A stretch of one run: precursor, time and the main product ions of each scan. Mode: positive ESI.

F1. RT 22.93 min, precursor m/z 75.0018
56.9662 | 28.3
75.0021 | 100.0

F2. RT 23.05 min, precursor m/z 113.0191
68.9815 | 10.1
75.0002 | 3.5
84.9595 | 35.7
94.9371 | 9.9
95.0077 | 100.0
98.9586 | 13.0
98.9754 | 10.1
107.9772 | 13.1
113.0187 | 96.8

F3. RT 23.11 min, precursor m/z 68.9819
68.9807 | 57.5
69.0432 | 100.0

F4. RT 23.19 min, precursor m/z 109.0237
76.9238 | 2.6
79.0127 | 30.1
79.0380 | 1.0
80.9905 | 9.3
81.0321 | 11.1
81.0807 | 0.7
84.9560 | 2.5
90.9798 | 30.5
91.9828 | 1.1
99.9620 | 3.6
107.0074 | 6.5
109.0235 | 100.0

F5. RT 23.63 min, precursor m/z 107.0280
70.9782 | 5.0
74.9842 | 3.4
75.0023 | 7.2
77.0186 | 12.4
78.9971 | 7.9
84.9603 | 9.8
88.9529 | 51.6
88.9892 | 14.7
89.0391 | 1.9
93.0098 | 6.3
97.9574 | 22.8
98.1002 | 2.3
107.0277 | 100.0

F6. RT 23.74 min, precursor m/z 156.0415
56.9654 | 28.7
66.0182 | 21.6
68.9808 | 66.6
79.0546 | 56.1
79.9677 | 34.2
84.9579 | 58.3
96.0122 | 66.3
96.9651 | 25.6
102.0108 | 35.0
116.9286 | 42.0
120.0060 | 20.4
120.9537 | 17.2
133.9230 | 77.9
156.0404 | 100.0

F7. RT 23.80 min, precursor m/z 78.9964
58.9685 | 13.6
60.9858 | 27.8
61.0137 | 0.8
61.0327 | 0.7
76.9972 | 3.5
77.0182 | 4.4
78.9959 | 100.0

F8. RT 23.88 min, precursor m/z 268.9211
184.9021 | 19.2
200.9245 | 37.0
202.8943 | 11.7
214.9502 | 55.2
217.8829 | 13.9
218.9342 | 62.1
222.8728 | 18.1
222.9073 | 34.4
224.8940 | 9.6
230.9115 | 16.0
232.9059 | 36.0
232.9459 | 49.7
250.9101 | 100.0
268.9177 | 19.0

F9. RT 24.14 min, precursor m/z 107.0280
56.9653 | 3.7
58.9692 | 22.6
59.0066 | 89.8
60.9542 | 5.0
60.9854 | 33.5
70.9801 | 44.9
74.9289 | 28.2
75.0024 | 82.4
75.0348 | 2.4
77.0182 | 17.9
78.9844 | 10.3
88.9524 | 100.0
88.9896 | 13.1
89.0141 | 7.3

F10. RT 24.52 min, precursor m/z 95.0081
64.9956 | 11.0
72.0388 | 1.1
76.9268 | 8.5
76.9978 | 12.0
78.9959 | 4.9
95.0081 | 100.0

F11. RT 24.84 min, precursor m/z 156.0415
63.0226 | 35.2
78.9825 | 71.2
89.9678 | 47.9
96.9688 | 57.6
97.9363 | 43.8
98.9736 | 100.0
107.9553 | 71.4
112.0501 | 88.2
120.0066 | 27.4
124.0057 | 42.5
124.9631 | 35.8
125.9625 | 56.0
138.9588 | 26.9
156.0424 | 75.1

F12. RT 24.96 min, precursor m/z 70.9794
61.9913 | 15.2
68.9645 | 54.6
68.9783 | 43.5
70.9795 | 100.0

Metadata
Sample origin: Mus musculus
MS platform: 6545 Q-TOF LC/MS
Sample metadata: health: ARDS model; treatment: LPS ARDS plus IL10 engineered EVs; latitude and longitude as deposited: 40.00 N, 83.02 W; material: bronchoalveolar lavage fluid; extract: chloroform-methanol-water (1:3:1)
Title: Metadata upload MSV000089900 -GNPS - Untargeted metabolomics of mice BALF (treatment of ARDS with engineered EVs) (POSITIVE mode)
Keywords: BALF, Mouse, ARDS, Extracellular vesicles
